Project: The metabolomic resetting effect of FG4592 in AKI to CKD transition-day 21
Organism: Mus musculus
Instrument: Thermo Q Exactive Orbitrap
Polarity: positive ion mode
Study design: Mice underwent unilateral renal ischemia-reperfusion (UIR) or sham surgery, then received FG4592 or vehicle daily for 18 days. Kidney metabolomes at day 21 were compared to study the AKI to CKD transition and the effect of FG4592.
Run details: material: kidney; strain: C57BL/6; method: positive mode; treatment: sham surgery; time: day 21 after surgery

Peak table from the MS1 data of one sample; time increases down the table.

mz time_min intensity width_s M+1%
125.1 6.31 2.3e5 8 -
280.2 6.33 3.9e6 12 -
102.1 6.33 1.8e6 6 -
102.1 6.33 1.1e6 6 -
144.1 6.33 9.4e5 6 -
229.2 6.33 7.0e5 5 18
120.1 6.33 6.1e5 33 -
129.1 6.33 4.4e5 41 -
167.0 6.33 3.8e5 15 -
179.1 6.33 2.6e5 21 -
133.1 6.33 2.3e5 6 -
151.1 6.33 2.3e5 6 -
100.1 6.33 2.1e5 12 -
205.1 6.36 2.2e6 8 -
190.0 6.36 1.4e6 14 -
128.1 6.36 9.6e5 6 -
472.2 6.36 8.1e5 5 -
182.1 6.36 3.6e5 14 22
110.5 6.36 2.9e5 26 -
125.1 6.36 2.3e5 14 -
112.1 6.36 2.3e5 55 -
137.1 6.36 2.2e5 17 -
170.0 6.38 1.2e6 8 -
144.1 6.38 1.1e6 22 -
129.1 6.38 8.4e5 24 -
232.2 6.38 4.6e5 6 -
187.1 6.38 3.3e5 17 -
211.1 6.38 2.4e5 32 -
137.0 6.41 3.0e6 11 -
83.1 6.41 2.6e6 58 -
523.3 6.41 1.4e6 5 -
113.0 6.41 1.3e6 11 -
121.0 6.41 6.1e5 209 -
122.1 6.41 4.6e5 8 13
169.1 6.41 2.6e5 14 -
100.1 6.41 2.5e5 34 -
105.1 6.41 2.2e5 9 -
170.1 6.41 2.2e5 17 -
205.1 6.43 2.1e6 6 -
204.1 6.43 1.7e6 6 17
115.0 6.43 5.0e5 52 -
171.1 6.46 2.3e6 17 12
304.2 6.46 1.9e6 6 -
128.1 6.46 1.2e6 18 -
273.1 6.46 4.0e5 5 -
221.1 6.46 3.7e5 11 -
139.0 6.46 2.3e5 57 -
601.3 6.46 2.1e5 9 -
100.1 6.46 2.1e5 25 -
194.1 6.49 9.8e5 27 11
260.1 6.49 7.9e5 8 22
224.1 6.49 7.4e5 15 13
164.0 6.49 5.6e5 6 -
229.1 6.49 4.4e5 9 -
139.0 6.49 2.9e5 29 -
221.2 6.51 2.2e6 5 12
299.1 6.51 1.3e6 5 -
239.1 6.51 9.4e5 6 -
284.2 6.51 7.6e5 5 -
107.1 6.51 4.9e5 9 16
158.1 6.51 4.5e5 40 -
237.2 6.51 3.7e5 17 -
115.0 6.51 3.6e5 18 -
367.1 6.51 3.5e5 8 -
176.1 6.51 2.4e5 6 -
245.2 6.51 2.3e5 6 -
136.1 6.54 1.4e6 9 18
123.1 6.54 1.1e6 9 -
199.2 6.54 5.4e5 14 -
309.2 6.56 2.7e6 5 -
256.9 6.56 2.1e6 5 -
127.0 6.56 1.3e6 277 -
102.1 6.56 1.0e6 11 -
257.2 6.56 8.6e5 9 -
127.1 6.56 7.1e5 6 -
114.1 6.56 6.8e5 9 -
470.1 6.56 5.3e5 6 -
171.1 6.56 3.2e5 34 -
117.1 6.56 2.3e5 14 -
182.1 6.56 2.2e5 20 -
229.2 6.59 1.6e6 8 12
123.1 6.59 1.3e6 6 -
104.1 6.59 1.2e6 50 -
98.5 6.59 1.2e6 196 -
166.1 6.59 1.0e6 17 20
144.1 6.59 9.9e5 21 -
140.1 6.59 3.5e5 27 -
304.2 6.61 3.1e6 6 15
137.0 6.61 2.9e6 11 18
127.0 6.61 1.3e6 264 -
102.1 6.61 1.2e6 33 8
391.3 6.61 8.4e5 50 -
158.1 6.61 4.7e5 18 17
155.1 6.61 2.4e5 15 -
110.5 6.61 2.3e5 6 -
261.1 6.64 3.7e6 5 -
324.2 6.64 3.2e6 18 20
102.1 6.64 1.9e6 26 5
170.0 6.64 1.5e6 321 -
318.2 6.64 1.2e6 6 15
